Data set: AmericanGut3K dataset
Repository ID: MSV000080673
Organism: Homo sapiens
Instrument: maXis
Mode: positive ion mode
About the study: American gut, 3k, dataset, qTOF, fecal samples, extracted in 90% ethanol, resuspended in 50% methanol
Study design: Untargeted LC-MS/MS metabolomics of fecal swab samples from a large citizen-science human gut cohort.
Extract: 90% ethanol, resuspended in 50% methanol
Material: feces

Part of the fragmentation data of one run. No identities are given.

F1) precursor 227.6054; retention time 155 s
> Mz = 205.090; ab = 999
> Mz = 183.076; ab = 796
> Mz = 161.063; ab = 791
> Mz = 207.054; ab = 509
> Mz = 189.042; ab = 373
> Mz = 145.017; ab = 316
> Mz = 163.027; ab = 309
> Mz = 183.027; ab = 124
> Mz = 196.086; ab = 121
> Mz = 174.071; ab = 111
> Mz = 181.038; ab = 94
> Mz = 89.058; ab = 93
> Mz = 139.048; ab = 80
> Mz = 206.093; ab = 70
> Mz = 172.925; ab = 60
> Mz = 126.041; ab = 57
> Mz = 132.132; ab = 56
> Mz = 168.137; ab = 46

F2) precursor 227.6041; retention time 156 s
> Mz = 205.089; ab = 999
> Mz = 161.065; ab = 666
> Mz = 183.077; ab = 656
> Mz = 163.027; ab = 551
> Mz = 207.052; ab = 415
> Mz = 145.015; ab = 374
> Mz = 139.051; ab = 348
> Mz = 189.045; ab = 297
> Mz = 181.039; ab = 168
> Mz = 225.061; ab = 152
> Mz = 130.045; ab = 110
> Mz = 174.073; ab = 104
> Mz = 126.041; ab = 94
> Mz = 206.092; ab = 91
> Mz = 187.026; ab = 87
> Mz = 124.986; ab = 84
> Mz = 181.888; ab = 84
> Mz = 205.133; ab = 78

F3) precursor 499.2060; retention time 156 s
> Mz = 453.197; ab = 999
> Mz = 454.202; ab = 254
> Mz = 277.094; ab = 147
> Mz = 251.080; ab = 131
> Mz = 497.254; ab = 116
> Mz = 409.177; ab = 99
> Mz = 233.065; ab = 98
> Mz = 499.202; ab = 56
> Mz = 437.228; ab = 54
> Mz = 303.112; ab = 51
> Mz = 258.036; ab = 48

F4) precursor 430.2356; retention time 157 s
> Mz = 415.252; ab = 999
> Mz = 89.059; ab = 425
> Mz = 133.085; ab = 420
> Mz = 177.111; ab = 174
> Mz = 416.254; ab = 100
> Mz = 103.037; ab = 86
> Mz = 221.137; ab = 45

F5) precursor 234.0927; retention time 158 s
> Mz = 234.092; ab = 999
> Mz = 161.067; ab = 230
> Mz = 183.079; ab = 204
> Mz = 174.072; ab = 150
> Mz = 189.042; ab = 115
> Mz = 159.109; ab = 64
> Mz = 207.050; ab = 54
> Mz = 97.990; ab = 46
> Mz = 112.987; ab = 42
> Mz = 121.098; ab = 42
> Mz = 152.059; ab = 39
> Mz = 139.051; ab = 37
> Mz = 205.088; ab = 37
> Mz = 90.946; ab = 35
> Mz = 203.019; ab = 35
> Mz = 137.033; ab = 32
> Mz = 138.030; ab = 32
> Mz = 145.015; ab = 32

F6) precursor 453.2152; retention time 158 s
> Mz = 451.214; ab = 999
> Mz = 393.207; ab = 124
> Mz = 453.215; ab = 76

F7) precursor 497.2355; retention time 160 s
> Mz = 497.237; ab = 999
> Mz = 495.240; ab = 880
> Mz = 451.228; ab = 40
> Mz = 393.212; ab = 35

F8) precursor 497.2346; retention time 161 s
> Mz = 497.233; ab = 999
> Mz = 495.241; ab = 758

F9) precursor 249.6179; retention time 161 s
> Mz = 227.104; ab = 999
> Mz = 183.075; ab = 483
> Mz = 205.091; ab = 471
> Mz = 207.052; ab = 471
> Mz = 233.067; ab = 390
> Mz = 161.064; ab = 297
> Mz = 189.043; ab = 273
> Mz = 145.017; ab = 256
> Mz = 163.026; ab = 214
> Mz = 174.072; ab = 121
> Mz = 196.083; ab = 105
> Mz = 139.050; ab = 90
> Mz = 225.062; ab = 82
> Mz = 152.060; ab = 63
> Mz = 218.094; ab = 60
> Mz = 89.059; ab = 58
> Mz = 208.054; ab = 58
> Mz = 124.991; ab = 56

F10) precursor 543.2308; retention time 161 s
> Mz = 497.226; ab = 999
> Mz = 233.067; ab = 191
> Mz = 498.234; ab = 184
> Mz = 277.093; ab = 149
> Mz = 453.196; ab = 113
> Mz = 207.052; ab = 78
> Mz = 541.279; ab = 72
> Mz = 145.017; ab = 69
> Mz = 189.044; ab = 66
> Mz = 543.231; ab = 60
> Mz = 499.233; ab = 56
> Mz = 481.265; ab = 51
> Mz = 497.153; ab = 51
> Mz = 410.175; ab = 46
> Mz = 303.123; ab = 45
> Mz = 141.072; ab = 40
> Mz = 482.262; ab = 40

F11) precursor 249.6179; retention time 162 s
> Mz = 227.103; ab = 999
> Mz = 233.068; ab = 432
> Mz = 205.089; ab = 418
> Mz = 207.055; ab = 381
> Mz = 189.043; ab = 289
> Mz = 183.079; ab = 260
> Mz = 145.017; ab = 248
> Mz = 161.063; ab = 231
> Mz = 139.051; ab = 110
> Mz = 163.025; ab = 110
> Mz = 196.081; ab = 85
> Mz = 126.044; ab = 68
> Mz = 225.071; ab = 66
> Mz = 215.056; ab = 60
> Mz = 235.068; ab = 57
> Mz = 210.048; ab = 55
> Mz = 100.995; ab = 54
> Mz = 127.006; ab = 52

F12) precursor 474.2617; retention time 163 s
> Mz = 459.279; ab = 999
> Mz = 133.085; ab = 377
> Mz = 89.059; ab = 300
> Mz = 177.111; ab = 212
> Mz = 460.283; ab = 113
> Mz = 221.138; ab = 63
> Mz = 265.161; ab = 44
